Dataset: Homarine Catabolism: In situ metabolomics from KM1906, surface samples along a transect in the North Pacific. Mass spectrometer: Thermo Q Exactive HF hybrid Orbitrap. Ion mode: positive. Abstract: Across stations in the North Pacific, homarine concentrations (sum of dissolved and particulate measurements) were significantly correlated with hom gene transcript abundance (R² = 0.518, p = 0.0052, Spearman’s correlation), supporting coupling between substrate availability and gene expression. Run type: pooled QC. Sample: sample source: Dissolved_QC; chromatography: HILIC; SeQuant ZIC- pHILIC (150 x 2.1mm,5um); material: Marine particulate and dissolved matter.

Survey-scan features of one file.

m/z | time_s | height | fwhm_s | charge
134.097 | 112 | 2.3e4 | 15 | -
75.094 | 112 | 1.9e4 | 10 | -
286.157 | 113 | 6.9e4 | 11 | -
159.113 | 113 | 6.9e4 | 5 | -
348.249 | 113 | 6.6e4 | 13 | -
108.081 | 113 | 6.1e4 | 9 | -
223.154 | 113 | 5.5e4 | 10 | -
133.084 | 113 | 4.5e4 | 8 | -
324.167 | 113 | 3.6e4 | 12 | -
183.522 | 113 | 3.6e4 | 8 | -
144.081 | 113 | 3.6e4 | 21 | -
287.163 | 113 | 3.2e4 | 11 | -
184.821 | 113 | 3.1e4 | 8 | -
353.937 | 113 | 2.9e4 | 96 | -
314.181 | 113 | 2.6e4 | 7 | -
303.191 | 113 | 2.4e4 | 8 | -
114.105 | 113 | 2.2e4 | 15 | -
141.114 | 114 | 7.7e4 | 10 | -
240.066 | 114 | 6.5e4 | 7 | -
182.118 | 114 | 5.7e4 | 33 | -
302.185 | 114 | 5.6e4 | 12 | -
122.060 | 114 | 5.3e4 | 5 | -
156.081 | 114 | 4.8e4 | 9 | -
170.154 | 114 | 4.7e4 | 32 | -
105.045 | 114 | 4.4e4 | 9 | -
327.202 | 114 | 3.6e4 | 8 | -
103.076 | 114 | 3.2e4 | 10 | -
198.128 | 114 | 3.1e4 | 7 | -
138.066 | 114 | 2.5e4 | 25 | -
318.180 | 114 | 2.1e4 | 7 | -
81.045 | 115 | 9.7e4 | 189 | -
182.060 | 115 | 3.6e4 | 12 | -
267.180 | 115 | 3.4e4 | 8 | -
343.215 | 115 | 2.8e4 | 13 | -
196.133 | 115 | 2.5e4 | 8 | -
388.212 | 115 | 2.3e4 | 13 | -
332.186 | 115 | 1.8e4 | 10 | -
346.175 | 116 | 9.7e4 | 14 | -
152.107 | 116 | 6.3e4 | 16 | -
116.071 | 116 | 5.7e4 | 10 | -
158.137 | 116 | 5.6e4 | 12 | -
158.060 | 116 | 5.3e4 | 8 | -
284.175 | 116 | 4.5e4 | 12 | -
347.180 | 116 | 4.4e4 | 13 | -
226.144 | 116 | 4.4e4 | 35 | -
127.076 | 116 | 4.0e4 | 25 | -
256.145 | 116 | 3.2e4 | 7 | -
106.053 | 116 | 2.8e4 | 26 | -
151.087 | 116 | 2.5e4 | 5 | -
283.176 | 116 | 9.7e4 | 7 | -
284.140 | 116 | 8.5e4 | 10 | -
121.029 | 116 | 7.2e4 | 6 | -
133.086 | 116 | 5.6e4 | 6 | -
298.157 | 116 | 5.4e4 | 13 | -
111.117 | 116 | 4.9e4 | 8 | -
318.028 | 116 | 4.0e4 | 26 | -
132.122 | 116 | 3.0e4 | 21 | -
335.979 | 116 | 2.8e4 | 16 | -
299.162 | 116 | 2.8e4 | 12 | -
187.133 | 116 | 2.5e4 | 9 | -
135.081 | 116 | 2.0e4 | 6 | -
125.060 | 117 | 9.7e4 | 6 | -
125.096 | 117 | 8.2e4 | 11 | -
154.086 | 117 | 7.4e4 | 10 | -
220.097 | 117 | 6.2e4 | 6 | -
229.155 | 117 | 4.3e4 | 8 | -
243.055 | 117 | 2.2e4 | 14 | -
109.076 | 117 | 2.0e4 | 9 | -
196.155 | 118 | 9.5e4 | 6 | -
209.139 | 118 | 3.8e4 | 5 | -
150.085 | 118 | 3.7e4 | 10 | -
178.123 | 118 | 3.5e4 | 18 | -
168.066 | 118 | 3.3e4 | 9 | -
192.160 | 118 | 3.1e4 | 7 | -
536.167 | 118 | 2.5e4 | 15 | -
285.181 | 118 | 2.1e4 | 10 | -
219.048 | 118 | 2.0e4 | 7 | -
130.065 | 119 | 5.1e4 | 8 | -
105.045 | 119 | 3.5e4 | 6 | -
148.076 | 120 | 9.7e4 | 10 | -
276.066 | 120 | 7.7e4 | 14 | -
145.076 | 120 | 5.0e4 | 14 | -
85.065 | 120 | 4.9e4 | 9 | -
225.110 | 120 | 4.0e4 | 8 | -
165.103 | 120 | 3.1e4 | 15 | -
250.052 | 120 | 2.7e4 | 8 | -
161.071 | 120 | 2.2e4 | 4 | -
344.076 | 120 | 2.0e4 | 13 | -
140.107 | 121 | 8.0e4 | 31 | -
123.097 | 121 | 2.3e4 | 5 | -
178.086 | 121 | 2.0e4 | 7 | -
134.060 | 121 | 1.7e4 | 4 | -
220.155 | 122 | 5.1e4 | 8 | -
157.076 | 122 | 4.9e4 | 7 | -
296.141 | 122 | 2.4e4 | 6 | -
174.092 | 122 | 2.3e4 | 12 | -
97.992 | 122 | 1.9e4 | 6 | -
107.967 | 123 | 3.1e4 | 14 | -
144.928 | 123 | 2.8e4 | 22 | -
212.033 | 123 | 2.7e4 | 14 | -
